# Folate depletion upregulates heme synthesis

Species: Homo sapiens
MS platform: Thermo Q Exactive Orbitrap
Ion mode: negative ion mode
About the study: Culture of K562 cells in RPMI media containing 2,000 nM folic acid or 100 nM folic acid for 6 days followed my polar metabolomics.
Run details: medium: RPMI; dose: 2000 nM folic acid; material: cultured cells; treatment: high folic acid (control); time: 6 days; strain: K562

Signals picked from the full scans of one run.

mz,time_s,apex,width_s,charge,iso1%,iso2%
94.981,18,2.6e6,6,-,-,-
94.981,23,2.8e6,11,-,-,-
94.981,34,2.8e6,6,-,-,-
94.981,41,2.8e6,11,-,-,-
94.981,53,2.8e6,11,-,-,-
94.981,66,2.9e6,15,-,-,-
747.520,96,3.6e6,11,1,55,19
773.538,96,1.5e6,11,1,60,-
885.554,96,1.4e6,13,1,55,-
819.522,96,1.1e6,11,1,47,-
883.539,96,1.0e6,11,1,51,-
788.551,98,1.3e6,13,1,42,21
861.554,98,1.1e6,13,1,51,-
835.536,98,9.6e5,13,-,-,-
820.574,101,7.7e6,24,1,46,14
846.592,101,3.2e6,19,1,50,-
792.543,101,3.0e6,19,1,49,16
818.559,101,1.8e6,19,1,50,-
742.542,101,9.4e5,15,1,48,-
325.184,102,1.6e6,12,1,19,4
283.264,103,4.0e6,13,1,18,2
281.248,103,2.3e6,12,1,18,-
311.168,103,1.6e6,12,1,19,4
255.233,105,7.3e6,13,1,17,2
374.245,105,5.9e6,12,1,23,3
298.943,105,9.3e5,8,1,4,3
763.565,105,9.2e5,32,-,-,-
205.160,107,1.7e7,17,1,15,1
327.072,108,1.8e6,9,1,17,2
312.036,110,1.7e6,8,1,13,-
296.041,110,1.5e6,9,1,13,-
311.041,110,1.1e6,9,1,12,19
374.073,111,6.3e6,9,1,14,3
301.056,111,5.0e6,9,1,12,-
386.073,111,3.0e6,9,1,17,2
371.062,111,2.7e6,8,1,15,4
584.357,111,1.2e6,17,1,31,5
326.052,113,1.7e6,11,1,13,-
169.014,114,9.8e6,11,1,8,-
369.047,114,6.1e6,9,1,15,3
199.025,114,2.4e6,11,1,9,-
257.030,116,7.5e6,12,1,10,-
310.057,116,3.9e6,9,1,14,2
416.083,116,3.5e6,9,1,17,3
94.981,116,3.3e6,63,-,-,-
556.326,116,1.9e6,16,1,31,5
331.031,116,1.3e6,12,1,13,-
498.289,116,9.8e5,12,1,31,-
398.073,117,2.2e6,10,1,15,2
273.025,118,1.2e7,8,1,11,2
254.030,118,3.7e6,8,1,9,-
171.139,118,3.3e6,11,1,11,-
157.123,118,2.7e6,11,1,9,-
317.051,118,2.3e6,10,1,14,5
229.035,118,2.0e6,9,1,13,-
197.009,118,1.2e6,9,-,-,-
358.078,118,1.1e6,10,1,16,-
313.056,120,2.0e7,9,1,14,2
200.056,120,2.3e6,11,-,-,-
186.041,120,2.2e6,11,-,-,-
154.014,120,1.7e6,11,-,-,-
315.036,120,1.6e6,12,1,12,-
243.014,121,3.5e6,9,1,11,-
273.061,122,4.6e7,8,1,12,2
209.057,122,2.9e6,9,1,8,-
383.073,122,1.7e6,9,1,15,6
143.108,122,1.6e6,15,1,7,-
270.062,124,1.5e7,7,1,11,1
238.035,124,1.2e7,7,1,11,1
285.025,124,5.2e6,9,1,12,1
241.035,124,3.9e6,8,1,12,-
307.112,124,3.5e6,9,1,16,5
210.041,124,2.9e6,15,1,9,-
227.020,124,2.3e6,10,-,-,-
242.176,124,1.3e6,7,1,10,-
206.009,124,1.3e6,9,-,-,-
448.307,124,1.0e6,12,1,26,7
268.046,126,1.6e6,9,1,15,-
259.046,129,5.3e7,10,1,11,2
228.051,129,5.1e7,9,1,9,1
347.062,129,2.5e6,10,1,15,7
166.014,129,1.7e6,11,1,8,-
254.067,129,1.6e6,10,1,9,-
286.057,129,1.5e6,15,-,-,-
152.035,129,1.1e6,15,-,-,-
284.041,129,1.1e6,12,1,10,-
283.046,129,9.7e5,10,1,11,11
277.056,129,9.2e5,10,1,12,-
310.057,130,7.0e6,8,1,15,2
262.056,131,5.8e6,6,1,9,-
158.046,131,4.9e6,9,-,-,-
156.006,131,4.8e6,9,-,-,-
216.051,131,4.3e6,11,1,8,-
196.025,131,3.3e6,15,1,9,-
156.030,131,2.3e6,11,-,-,-
214.036,131,1.6e6,11,-,-,-
316.067,132,1.2e6,9,1,13,-
228.015,133,5.6e7,7,1,9,2
289.056,133,2.6e7,8,1,12,2
215.020,133,9.1e6,11,1,9,-
151.999,133,4.0e6,11,-,-,-
229.035,133,3.7e6,6,1,11,-
243.051,133,3.5e6,8,1,10,3
184.025,133,2.7e6,11,1,8,-
398.073,133,1.9e6,8,1,15,-
227.056,133,1.3e6,9,-,-,-
271.046,133,1.2e6,13,1,11,-
333.091,133,1.1e6,8,1,21,8
287.041,134,7.8e6,8,1,13,2
186.041,135,3.4e7,11,1,7,1
212.020,135,8.6e6,11,1,8,-
199.025,135,6.7e6,9,1,8,-
333.046,135,4.3e6,7,1,11,3
226.036,135,4.0e6,9,1,10,-
258.062,135,3.3e6,8,1,12,-
356.062,135,3.2e6,6,1,13,3
168.030,135,2.4e6,17,1,8,-
526.165,135,1.9e6,5,1,31,-
198.041,135,1.7e6,32,1,9,-
145.014,135,1.4e6,11,-,-,-
115.076,135,1.1e6,11,-,-,-
274.057,136,1.2e6,15,1,13,-
99.009,137,2.8e6,11,-,-,-
129.056,137,2.6e6,13,-,-,-
171.030,137,1.3e6,21,-,-,-
303.036,139,2.8e7,13,1,12,2
240.051,139,1.2e7,24,1,11,1
201.048,139,1.6e6,15,-,-,-
201.040,141,3.3e8,15,1,9,1
241.035,141,1.2e7,13,1,11,1
187.025,141,6.6e6,15,1,7,-
169.014,141,3.1e6,19,1,9,-
212.056,141,1.9e6,21,1,13,-
111.009,141,1.1e6,15,-,-,-
182.046,144,3.9e6,19,1,9,-
193.025,144,2.0e6,15,1,8,-
201.033,144,2.0e6,15,-,-,-
298.057,144,1.9e6,20,-,-,-
293.051,145,4.4e6,19,1,12,-
281.078,147,1.1e6,19,-,-,-
139.051,148,2.5e6,11,1,8,-
312.036,148,1.6e6,16,1,12,-
327.036,150,4.8e6,13,-,-,-
269.030,150,1.5e6,10,1,12,-
153.030,150,1.3e6,13,-,-,-
213.004,152,1.2e6,11,1,9,-
223.024,153,9.2e5,12,1,12,-
101.024,154,2.1e7,9,-,-,-
145.014,154,1.1e6,19,-,-,-
275.040,155,2.8e7,14,1,11,2
329.051,155,1.4e6,12,1,12,-
185.009,156,3.0e7,15,1,7,1
129.019,156,1.7e6,11,-,-,-
159.030,156,1.2e6,17,-,-,-
125.036,159,2.9e7,11,1,6,1
161.045,159,1.7e6,17,1,7,-
101.024,161,3.6e7,11,1,4,1
192.066,161,1.6e7,19,1,11,-
256.046,161,1.6e6,27,1,12,-
156.030,161,1.0e6,19,1,8,-
245.030,162,2.5e8,14,1,10,2
261.025,163,1.7e6,31,-,-,-
326.052,163,1.0e6,17,1,16,-
214.036,165,7.0e6,17,1,9,-
170.046,165,2.8e6,15,1,8,-
244.046,165,2.7e6,19,-,-,-
245.041,165,1.3e6,11,1,6,-
229.035,167,8.9e6,15,-,-,-
225.040,167,1.4e6,16,1,11,-
114.020,167,1.2e6,6,-,-,-
243.051,168,2.1e6,14,1,9,-
257.066,169,5.1e6,14,1,12,2
272.041,169,1.1e6,19,1,14,-
101.061,169,9.4e5,9,-,-,-
157.062,169,9.3e5,13,-,-,-
255.051,170,5.9e6,16,1,12,2
205.035,171,5.7e6,30,1,8,-
254.067,171,4.3e6,19,1,11,1
94.981,171,3.1e6,43,-,-,-
98.001,171,2.3e6,15,-,-,-
213.040,171,2.1e6,13,-,-,-
211.025,171,1.4e6,15,-,-,-
224.020,171,9.8e5,12,1,8,-
114.020,174,5.1e6,15,-,-,-
155.046,174,1.6e6,17,-,-,-
190.036,176,4.6e6,13,1,7,-
96.009,176,2.9e6,15,1,9,-
98.996,176,1.8e6,15,-,-,-
128.035,176,1.6e6,15,-,-,-
273.025,178,1.9e7,20,1,12,2
172.025,178,1.5e7,15,1,6,-
157.007,178,7.7e6,9,-,-,-
157.020,178,6.9e6,13,-,-,-
157.005,178,2.0e6,11,-,-,-
167.046,178,1.6e6,19,-,-,-
157.069,178,1.5e6,9,-,-,-
123.056,178,1.1e6,13,-,-,-
157.003,178,1.1e6,11,-,-,-
157.014,180,1.2e9,13,1,7,1
291.036,180,6.7e6,19,1,14,-
129.019,180,4.3e6,13,-,-,-
186.041,182,6.7e6,28,1,10,-
142.051,182,6.6e6,13,-,-,-
157.021,182,6.2e6,11,-,-,-
157.023,182,2.7e6,13,-,-,-
386.073,182,1.4e6,15,-,-,-
262.057,182,1.3e6,15,-,-,-
297.073,183,1.9e6,13,1,17,1
232.046,184,4.4e6,15,1,13,2
256.046,184,1.4e6,15,-,-,-
121.029,184,1.1e6,15,-,-,-
171.030,184,1.1e6,15,-,-,-
157.026,184,1.1e6,15,-,-,-
174.041,186,2.0e7,13,1,7,3
353.049,186,5.7e6,13,1,19,3
284.077,186,3.0e6,16,1,13,-
94.980,186,2.8e6,11,-,-,-
243.014,188,1.2e6,16,1,12,-
158.009,189,3.9e6,13,-,-,-
169.014,189,1.7e6,34,-,-,-
290.091,189,1.4e6,15,1,9,1
215.020,193,6.2e7,15,1,9,1
152.983,193,2.7e7,15,1,7,1
185.009,193,2.7e7,13,1,8,-
130.998,193,1.3e6,13,-,-,-
283.057,194,2.5e6,13,1,12,-
111.009,195,3.2e7,15,1,6,1
299.041,195,2.5e6,13,1,16,-
143.035,195,2.4e6,15,1,8,-
124.988,195,1.8e6,15,-,-,-
159.030,195,1.7e6,13,-,-,-
187.025,197,2.7e8,19,1,8,1
140.035,197,1.0e6,19,-,-,-
185.057,197,9.7e5,28,-,-,-
385.041,198,1.1e6,10,1,17,-
187.033,199,1.8e6,17,-,-,-
202.036,199,1.6e6,17,-,-,-
187.032,199,1.4e6,21,-,-,-
135.030,199,1.3e6,6,-,-,-
151.051,199,1.1e6,24,1,9,-
187.016,202,1.7e6,15,-,-,-
187.017,202,1.4e6,11,-,-,-
121.041,204,1.3e6,6,-,-,-
292.067,204,1.2e6,34,-,-,-
327.036,205,1.2e7,16,1,14,3
117.019,206,2.1e7,13,1,4,1
161.009,206,1.4e7,13,1,6,4
135.030,206,8.9e6,11,1,4,-
71.014,206,4.9e6,11,1,3,-
123.056,206,3.3e6,6,-,-,-
135.056,206,2.7e6,28,-,-,-
99.009,206,2.2e6,15,1,5,-
313.056,206,1.1e6,16,1,11,-
219.014,208,1.6e6,13,1,9,-
259.046,210,4.5e7,15,1,11,2
212.020,210,1.6e7,13,1,8,1
153.067,210,7.0e6,13,1,7,-
123.056,210,4.7e6,11,1,7,-
121.041,210,4.7e6,15,1,6,-
179.994,210,3.2e6,15,1,6,-
108.009,210,1.5e6,13,-,-,-
133.041,210,1.5e6,17,1,11,-
222.041,210,1.4e6,17,-,-,-
241.035,210,9.8e5,14,1,11,-
385.041,212,1.1e6,4,-,-,-
154.014,212,1.1e6,13,-,-,-
217.035,214,3.4e6,15,1,9,-
316.067,214,2.3e6,17,1,13,-
151.999,217,2.2e6,17,1,7,-
168.066,217,1.2e6,15,-,-,-
111.056,219,5.3e6,13,1,6,-
160.025,219,2.4e6,17,1,6,-
250.057,219,2.0e6,27,1,8,-
184.025,219,1.5e6,17,-,-,-
175.025,219,9.9e5,60,-,-,-
94.980,221,3.6e6,30,-,-,-
281.078,223,9.3e5,24,-,-,-
127.003,225,1.0e6,6,-,-,-
185.016,227,1.4e6,22,-,-,-
185.009,229,3.1e8,19,1,8,1
152.983,229,8.9e6,17,1,6,-
124.988,229,6.9e6,19,1,5,-
288.036,229,1.5e6,21,1,11,-
381.068,229,1.3e6,22,1,16,-
112.004,234,9.2e5,22,-,-,-
220.046,236,3.9e6,20,1,9,-
144.030,236,3.8e6,22,1,7,-
127.004,238,1.8e7,19,1,5,1
145.014,238,1.9e6,19,1,6,-
75.009,240,2.7e6,6,-,-,-
273.025,242,1.8e6,22,1,12,3
200.020,242,1.0e6,30,-,-,-
258.062,242,9.5e5,44,1,11,-
156.030,245,3.9e6,30,1,8,-
75.009,247,2.2e7,6,-,-,-
199.036,247,1.0e6,28,-,-,-
75.009,249,2.9e7,9,-,-,-
251.067,251,1.0e6,26,1,13,-
327.036,253,7.2e6,4,1,13,-
385.042,253,2.5e6,4,-,-,-
215.020,253,1.1e6,28,1,8,-
75.009,255,6.4e7,22,-,-,-
178.051,255,8.4e6,28,1,10,-
226.036,255,9.3e5,21,-,-,-
103.004,258,2.9e7,9,1,3,-
76.012,262,1.7e6,22,-,-,-
247.046,262,1.6e6,21,1,10,-
130.998,264,6.1e6,15,1,4,-
327.036,264,5.6e6,4,1,14,-
89.024,264,3.5e6,9,-,-,-
245.030,264,2.4e6,18,1,12,3
385.042,264,1.2e6,4,1,17,-
72.993,266,1.1e7,6,1,4,1
319.067,266,2.5e6,26,-,-,-
218.103,268,3.1e7,11,1,9,1
89.024,268,2.2e7,11,1,3,1
133.014,268,9.3e6,11,1,4,-
275.021,268,5.0e6,6,1,9,2
215.067,268,4.7e6,15,1,9,-
158.046,268,4.2e6,13,1,7,-
126.020,268,4.1e6,9,1,5,-
422.094,268,2.8e6,16,1,17,5
216.051,268,1.8e6,17,1,9,-
274.025,268,1.2e6,5,-,-,-
360.111,270,1.4e6,9,1,15,-
308.992,270,1.4e6,5,1,7,-
243.081,271,4.7e6,12,1,11,4
74.001,271,2.3e6,9,-,-,-
145.014,271,2.3e6,13,1,7,-
221.066,271,2.0e6,15,1,12,-
198.041,271,1.2e6,15,1,10,-
147.030,273,5.7e6,13,1,7,-
289.037,273,2.0e6,10,1,10,-
115.004,273,1.5e6,13,-,-,-
71.014,273,1.4e6,13,-,-,-
87.009,273,9.9e5,17,-,-,-
221.030,273,9.5e5,14,-,-,-
390.068,274,1.6e6,23,-,-,-
335.062,275,4.3e6,15,1,15,4
142.014,275,3.1e6,9,1,7,-
300.072,275,2.0e6,15,1,15,1
129.019,275,1.9e6,13,1,7,-
117.019,275,1.5e6,17,-,-,-
190.036,275,1.3e6,17,-,-,-
186.041,277,2.6e8,15,1,8,1
327.036,279,2.4e7,12,1,14,2
157.014,279,9.5e6,19,1,7,1
187.024,279,9.1e6,17,1,8,2
204.051,279,4.7e6,19,1,8,-
395.071,279,2.6e6,14,1,16,3
250.057,279,2.5e6,19,1,9,-
172.025,279,1.8e6,19,1,9,-
186.049,279,1.8e6,15,-,-,-
186.048,279,1.3e6,15,-,-,-
218.030,279,1.1e6,22,-,-,-
114.020,279,1.0e6,22,-,-,-
384.057,281,2.8e6,23,1,18,3
214.036,288,2.7e7,17,1,9,1
170.046,288,3.9e6,17,1,7,-
277.020,289,9.3e5,15,1,9,-
164.072,290,1.8e7,15,1,11,-
200.020,290,8.5e6,17,1,8,-
137.036,290,2.6e6,15,1,8,-
174.099,290,1.4e6,15,-,-,-
181.051,294,1.8e6,17,1,10,-
173.009,294,1.6e6,19,1,7,-
319.067,296,1.5e6,20,-,-,-
244.046,301,3.5e6,17,-,-,-
98.025,301,3.4e6,15,1,4,-
202.036,303,8.0e6,30,1,8,-
130.051,303,5.9e6,28,1,6,-
239.067,303,2.0e6,28,1,12,-
210.041,303,1.8e6,35,1,10,-
229.035,304,3.1e6,25,1,11,-
213.040,305,2.0e7,24,1,10,1
211.025,305,1.6e7,26,1,9,2
181.014,305,8.0e6,24,1,10,1
360.057,305,3.6e6,33,1,13,3
316.067,305,1.6e6,35,1,14,4
169.014,305,1.2e6,30,1,9,-
355.031,307,2.3e6,30,1,15,3
315.083,307,1.2e6,26,1,15,-
123.020,307,9.6e5,17,-,-,-
136.028,307,9.4e5,13,1,7,-
89.024,316,3.0e6,7,-,-,-
250.057,316,2.1e6,29,-,-,-
243.051,316,1.6e6,24,1,10,-
171.077,318,1.5e6,15,1,8,-
327.036,318,1.1e6,5,1,11,-
246.062,318,9.9e5,16,-,-,-
89.024,320,1.4e7,11,-,-,-
124.004,322,5.8e6,9,-,-,-
147.030,325,3.4e6,13,1,6,-
191.020,325,1.0e6,28,-,-,-
130.087,327,4.8e7,17,1,7,-
137.104,327,1.1e6,15,-,-,-
141.007,329,1.3e6,13,-,-,-
129.019,333,1.2e6,43,-,-,-
200.020,335,8.3e7,39,1,8,1
156.030,335,2.9e7,41,1,7,-
